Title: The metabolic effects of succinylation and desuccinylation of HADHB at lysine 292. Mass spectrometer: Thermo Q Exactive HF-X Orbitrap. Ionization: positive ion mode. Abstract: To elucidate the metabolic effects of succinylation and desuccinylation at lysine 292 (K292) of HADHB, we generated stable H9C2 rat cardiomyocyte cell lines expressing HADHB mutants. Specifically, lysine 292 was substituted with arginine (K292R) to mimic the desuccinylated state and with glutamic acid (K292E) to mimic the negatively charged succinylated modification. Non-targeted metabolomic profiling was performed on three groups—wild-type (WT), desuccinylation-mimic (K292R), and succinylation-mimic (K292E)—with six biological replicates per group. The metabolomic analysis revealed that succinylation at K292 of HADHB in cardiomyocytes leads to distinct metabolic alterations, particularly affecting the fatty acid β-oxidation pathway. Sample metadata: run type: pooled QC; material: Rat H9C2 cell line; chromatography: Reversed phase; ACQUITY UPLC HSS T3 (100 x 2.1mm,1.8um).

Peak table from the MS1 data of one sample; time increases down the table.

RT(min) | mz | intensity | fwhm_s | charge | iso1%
2.36 | 618.8119 | 1.9e6 | 4 | - | -
2.36 | 369.2042 | 1.4e6 | 3 | - | -
2.36 | 331.1974 | 1.3e6 | 4 | - | -
2.36 | 365.5873 | 1.3e6 | 5 | - | -
2.36 | 678.3566 | 1.1e6 | 5 | - | -
2.36 | 214.0891 | 1.0e6 | 4 | - | -
2.36 | 83.0498 | 1.0e6 | 14 | - | -
2.36 | 264.1807 | 9.8e5 | 8 | - | -
2.36 | 97.0402 | 7.6e5 | 26 | - | -
2.38 | 261.1440 | 7.1e6 | 10 | - | -
2.38 | 494.7141 | 4.2e6 | 5 | 2 | 83
2.38 | 494.9436 | 1.9e6 | 4 | 3 | 85
2.38 | 205.0875 | 1.7e6 | 10 | - | -
2.38 | 593.1569 | 8.0e5 | 23 | - | -
2.38 | 158.0812 | 7.4e5 | 12 | - | -
2.39 | 293.1829 | 2.3e6 | 4 | - | -
2.39 | 651.0714 | 2.2e6 | 4 | - | -
2.39 | 174.0215 | 2.2e6 | 13 | - | -
2.39 | 271.1566 | 2.1e6 | 7 | - | -
2.39 | 497.2767 | 1.9e6 | 4 | 2 | 54
2.39 | 730.1672 | 1.7e6 | 8 | - | -
2.39 | 678.6038 | 1.6e6 | 5 | - | -
2.39 | 651.3216 | 1.4e6 | 4 | - | -
2.39 | 353.1991 | 1.0e6 | 6 | - | -
2.39 | 650.8217 | 1.0e6 | 3 | - | -
2.39 | 205.0087 | 9.9e5 | 25 | - | -
2.39 | 351.1915 | 9.6e5 | 3 | - | -
2.40 | 676.3328 | 2.8e6 | 3 | - | -
2.40 | 206.0403 | 1.1e6 | 84 | - | -
2.40 | 253.9506 | 1.0e6 | 22 | - | -
2.40 | 150.0584 | 8.7e5 | 7 | - | -
2.40 | 222.0552 | 8.7e5 | 26 | - | -
2.40 | 371.1005 | 8.4e5 | 31 | - | -
2.41 | 175.0339 | 6.5e6 | 19 | 1 | 8
2.41 | 513.9375 | 4.5e6 | 4 | 3 | 93
2.41 | 381.5262 | 4.1e6 | 4 | 3 | 56
2.41 | 284.6486 | 3.5e6 | 5 | 2 | 29
2.41 | 676.0872 | 2.3e6 | 4 | 2 | 56
2.41 | 362.6896 | 2.2e6 | 4 | - | -
2.41 | 451.1997 | 2.2e6 | 5 | 2 | 47
